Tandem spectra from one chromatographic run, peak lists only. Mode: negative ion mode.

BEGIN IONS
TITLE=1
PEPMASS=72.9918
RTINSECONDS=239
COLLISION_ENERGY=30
72.9918 999
54.0022 20
END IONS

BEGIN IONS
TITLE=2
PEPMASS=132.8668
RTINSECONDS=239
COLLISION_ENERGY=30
132.8668 999
115.0025 13
71.0126 10
98.8532 6
72.9920 5
END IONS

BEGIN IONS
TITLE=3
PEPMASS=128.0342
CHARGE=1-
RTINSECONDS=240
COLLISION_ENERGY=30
128.0342 999
82.0286 16
84.0442 9
59.9025 7
END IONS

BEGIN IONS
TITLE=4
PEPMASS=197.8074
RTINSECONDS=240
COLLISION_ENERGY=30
197.8074 999
162.8382 772
160.8413 301
END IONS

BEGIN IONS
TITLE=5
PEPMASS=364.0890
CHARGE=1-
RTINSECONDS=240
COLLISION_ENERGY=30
61.9870 999
END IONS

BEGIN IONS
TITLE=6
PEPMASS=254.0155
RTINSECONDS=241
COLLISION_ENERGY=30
61.9870 999
END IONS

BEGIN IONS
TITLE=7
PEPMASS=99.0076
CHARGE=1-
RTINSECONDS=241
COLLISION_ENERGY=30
99.0077 999
71.0126 833
55.0176 446
END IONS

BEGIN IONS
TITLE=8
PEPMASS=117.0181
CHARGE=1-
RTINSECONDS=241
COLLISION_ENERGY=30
73.0282 999
117.0181 197
99.0077 89
END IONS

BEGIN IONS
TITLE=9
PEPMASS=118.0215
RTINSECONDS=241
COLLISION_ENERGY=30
74.0316 999
73.0282 383
118.0217 253
100.0109 136
END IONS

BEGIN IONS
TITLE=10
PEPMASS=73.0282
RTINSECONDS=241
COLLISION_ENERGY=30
73.0282 999
54.5537 10
57.0411 10
68.0552 8
END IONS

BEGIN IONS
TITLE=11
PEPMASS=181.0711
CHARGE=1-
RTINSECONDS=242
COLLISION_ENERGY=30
125.8723 999
166.0270 726
151.8755 445
157.8618 395
92.9187 173
137.0234 164
63.8950 113
146.8674 103
END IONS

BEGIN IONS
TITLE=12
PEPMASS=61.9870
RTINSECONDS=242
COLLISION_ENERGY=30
61.9870 999
END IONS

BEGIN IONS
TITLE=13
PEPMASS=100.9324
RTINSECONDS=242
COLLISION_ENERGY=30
100.9323 999
59.0124 30
73.9951 29
73.0279 29
72.9920 20
END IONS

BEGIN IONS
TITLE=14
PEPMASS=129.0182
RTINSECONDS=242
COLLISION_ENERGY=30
80.9638 999
67.0175 901
57.0333 441
129.0188 351
71.0168 216
114.8973 214
END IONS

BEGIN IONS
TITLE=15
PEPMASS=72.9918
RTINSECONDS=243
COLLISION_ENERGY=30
72.9918 999
57.0963 13
62.8607 13
END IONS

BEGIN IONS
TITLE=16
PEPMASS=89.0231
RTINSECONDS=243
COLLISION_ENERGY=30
89.0231 999
59.0125 97
71.0124 57
66.1085 11
END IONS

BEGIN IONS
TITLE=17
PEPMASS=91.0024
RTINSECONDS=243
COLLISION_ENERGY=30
53.0800 999
80.3251 988
57.1455 963
51.7993 907
END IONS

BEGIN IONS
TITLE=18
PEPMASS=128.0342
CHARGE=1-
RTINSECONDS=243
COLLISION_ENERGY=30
128.0343 999
82.0287 16
80.9855 10
END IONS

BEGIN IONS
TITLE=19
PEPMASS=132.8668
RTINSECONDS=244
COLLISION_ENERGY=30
132.8668 999
72.9918 38
75.0075 26
115.0025 21
71.0124 11
END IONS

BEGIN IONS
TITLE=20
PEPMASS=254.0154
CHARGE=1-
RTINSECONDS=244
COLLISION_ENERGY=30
61.9870 999
END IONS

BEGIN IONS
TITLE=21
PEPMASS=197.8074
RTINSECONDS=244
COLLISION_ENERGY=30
197.8075 999
162.8383 883
160.8413 341
END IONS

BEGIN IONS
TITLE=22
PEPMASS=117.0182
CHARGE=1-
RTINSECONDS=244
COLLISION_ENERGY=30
73.0282 999
117.0182 213
99.0075 89
END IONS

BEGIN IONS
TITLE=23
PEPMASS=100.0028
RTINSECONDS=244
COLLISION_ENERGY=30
72.9918 999
END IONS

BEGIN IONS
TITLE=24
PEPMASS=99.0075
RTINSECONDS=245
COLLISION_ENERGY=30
71.0125 999
99.0075 262
55.0177 68
62.8853 38
72.8963 37
END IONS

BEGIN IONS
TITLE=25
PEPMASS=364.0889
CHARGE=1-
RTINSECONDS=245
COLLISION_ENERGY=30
61.9870 999
END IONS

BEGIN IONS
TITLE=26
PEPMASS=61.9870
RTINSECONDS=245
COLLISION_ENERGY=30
61.9870 999
END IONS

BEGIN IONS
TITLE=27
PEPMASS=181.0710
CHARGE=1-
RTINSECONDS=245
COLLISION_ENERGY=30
157.8623 999
125.8724 987
166.0266 885
151.8755 719
92.9189 330
137.0236 301
136.9091 272
146.1030 210
151.0043 178
76.9427 170
END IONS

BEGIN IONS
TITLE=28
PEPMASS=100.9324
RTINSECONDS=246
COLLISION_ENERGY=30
100.9323 999
99.9246 590
100.9597 163
100.9037 37
END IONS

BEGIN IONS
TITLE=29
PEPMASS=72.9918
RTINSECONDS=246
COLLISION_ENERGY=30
72.9918 999
61.8294 11
67.0579 11
END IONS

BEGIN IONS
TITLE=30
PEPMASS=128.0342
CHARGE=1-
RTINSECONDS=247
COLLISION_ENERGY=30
128.0342 999
82.0286 41
END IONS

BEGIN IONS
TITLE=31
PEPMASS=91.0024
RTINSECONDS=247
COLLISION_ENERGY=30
62.5491 999
54.3144 819
END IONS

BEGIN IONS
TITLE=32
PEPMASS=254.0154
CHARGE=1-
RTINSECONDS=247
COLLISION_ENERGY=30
61.9870 999
END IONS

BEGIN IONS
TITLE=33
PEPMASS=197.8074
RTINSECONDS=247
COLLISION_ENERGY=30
162.8383 999
197.8074 983
160.8413 368
END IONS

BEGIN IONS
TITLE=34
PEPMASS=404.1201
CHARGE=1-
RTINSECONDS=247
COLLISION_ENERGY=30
61.9870 999
END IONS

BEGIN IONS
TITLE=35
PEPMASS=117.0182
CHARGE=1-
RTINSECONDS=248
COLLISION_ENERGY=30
73.0282 999
117.0184 172
99.0075 104
99.9244 36
END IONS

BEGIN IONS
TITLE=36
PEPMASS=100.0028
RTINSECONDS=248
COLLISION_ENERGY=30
72.9918 999
END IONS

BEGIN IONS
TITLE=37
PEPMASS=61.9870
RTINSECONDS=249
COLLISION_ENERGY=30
61.9870 999
END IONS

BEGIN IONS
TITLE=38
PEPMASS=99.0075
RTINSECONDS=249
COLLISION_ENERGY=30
71.0125 999
99.0076 165
55.0696 22
END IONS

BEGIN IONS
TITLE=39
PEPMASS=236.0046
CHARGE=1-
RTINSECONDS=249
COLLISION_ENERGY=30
61.9870 999
142.9977 88
173.0085 26
END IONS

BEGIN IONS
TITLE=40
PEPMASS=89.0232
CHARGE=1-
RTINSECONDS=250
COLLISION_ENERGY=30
89.0231 999
59.0124 138
71.0125 94
51.8706 21
64.4230 19
54.3650 17
END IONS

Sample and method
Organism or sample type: Arabidopsis thaliana
Acquired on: Thermo Q Exactive HF hybrid Orbitrap
Method: HILIC amide, negative mode
Material: plant tissue
Dataset: Arabidopsis Nit1 knockout metabolomics
